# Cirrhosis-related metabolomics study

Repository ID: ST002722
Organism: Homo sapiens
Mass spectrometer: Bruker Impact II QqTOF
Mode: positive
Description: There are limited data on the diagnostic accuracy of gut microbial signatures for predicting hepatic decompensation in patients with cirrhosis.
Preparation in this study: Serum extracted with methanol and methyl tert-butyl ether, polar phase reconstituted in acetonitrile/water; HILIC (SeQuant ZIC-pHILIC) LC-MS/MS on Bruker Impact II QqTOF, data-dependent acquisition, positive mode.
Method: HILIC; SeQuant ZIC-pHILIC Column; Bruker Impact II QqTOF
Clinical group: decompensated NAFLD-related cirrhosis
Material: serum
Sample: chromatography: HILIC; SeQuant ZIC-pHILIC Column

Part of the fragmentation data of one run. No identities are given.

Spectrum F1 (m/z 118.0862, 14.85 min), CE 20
mz,intensity
118.087,100

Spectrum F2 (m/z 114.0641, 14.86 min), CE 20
mz,intensity
70.065,100

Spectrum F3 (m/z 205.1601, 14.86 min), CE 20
mz,intensity
70.065,100
116.071,63
71.059,60
203.149,60

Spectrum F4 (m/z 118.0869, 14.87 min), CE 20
mz,intensity
118.086,100

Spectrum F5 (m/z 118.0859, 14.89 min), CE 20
mz,intensity
118.087,100

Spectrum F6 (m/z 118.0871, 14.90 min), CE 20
mz,intensity
118.086,100

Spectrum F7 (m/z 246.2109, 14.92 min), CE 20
mz,intensity
88.075,100

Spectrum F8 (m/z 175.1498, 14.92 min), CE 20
mz,intensity
84.081,100
130.086,42
130.121,10

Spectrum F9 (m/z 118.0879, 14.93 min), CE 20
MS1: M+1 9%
mz,intensity
118.086,100

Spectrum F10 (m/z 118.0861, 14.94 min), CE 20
mz,intensity
118.086,100

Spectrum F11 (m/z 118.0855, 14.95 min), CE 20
mz,intensity
118.086,100

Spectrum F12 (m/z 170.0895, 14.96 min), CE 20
mz,intensity
124.086,100

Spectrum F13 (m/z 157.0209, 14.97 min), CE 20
mz,intensity
110.071,100
98.976,24
83.061,18
93.045,17

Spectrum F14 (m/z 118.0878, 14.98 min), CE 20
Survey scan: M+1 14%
mz,intensity
118.086,100

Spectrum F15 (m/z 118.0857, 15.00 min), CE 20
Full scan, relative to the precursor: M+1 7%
mz,intensity
118.086,100

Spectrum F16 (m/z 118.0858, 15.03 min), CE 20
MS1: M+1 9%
mz,intensity
118.086,100

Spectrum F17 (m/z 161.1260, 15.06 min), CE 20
mz,intensity
84.081,100

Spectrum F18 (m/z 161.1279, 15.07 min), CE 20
mz,intensity
84.080,100

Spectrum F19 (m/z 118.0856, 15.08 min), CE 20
mz,intensity
118.086,100

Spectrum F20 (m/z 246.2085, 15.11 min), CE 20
mz,intensity
246.205,100

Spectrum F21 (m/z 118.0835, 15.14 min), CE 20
mz,intensity
118.086,100

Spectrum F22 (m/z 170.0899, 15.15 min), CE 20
mz,intensity
124.087,100

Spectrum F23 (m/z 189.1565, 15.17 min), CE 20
mz,intensity
84.082,100

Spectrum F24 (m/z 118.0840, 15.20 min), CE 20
mz,intensity
118.085,100

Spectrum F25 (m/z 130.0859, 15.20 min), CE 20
mz,intensity
84.081,100

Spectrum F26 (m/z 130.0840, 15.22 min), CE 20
mz,intensity
84.080,100

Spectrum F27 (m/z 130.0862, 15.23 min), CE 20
mz,intensity
84.081,100

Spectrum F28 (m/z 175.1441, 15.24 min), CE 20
mz,intensity
84.081,100

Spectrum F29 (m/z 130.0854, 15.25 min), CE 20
mz,intensity
84.081,100

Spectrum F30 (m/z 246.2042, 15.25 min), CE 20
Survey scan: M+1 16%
mz,intensity
246.205,100

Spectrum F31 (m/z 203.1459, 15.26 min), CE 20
mz,intensity
70.065,100

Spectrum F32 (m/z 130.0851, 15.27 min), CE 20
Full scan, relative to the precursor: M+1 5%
mz,intensity
84.081,100

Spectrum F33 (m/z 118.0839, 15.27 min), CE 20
mz,intensity
118.087,100

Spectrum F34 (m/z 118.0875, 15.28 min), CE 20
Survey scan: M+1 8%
mz,intensity
118.086,100

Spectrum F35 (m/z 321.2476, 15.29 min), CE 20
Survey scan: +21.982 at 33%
mz,intensity
161.128,100
130.086,11

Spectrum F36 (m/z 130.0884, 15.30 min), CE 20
mz,intensity
84.081,100

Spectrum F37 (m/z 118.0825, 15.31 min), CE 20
mz,intensity
118.086,100

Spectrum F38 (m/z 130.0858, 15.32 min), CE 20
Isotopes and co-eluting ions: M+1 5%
mz,intensity
84.081,100
130.085,32

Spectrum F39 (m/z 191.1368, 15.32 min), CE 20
mz,intensity
84.081,100

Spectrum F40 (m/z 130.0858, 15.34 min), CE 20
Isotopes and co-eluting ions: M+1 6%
mz,intensity
84.081,100
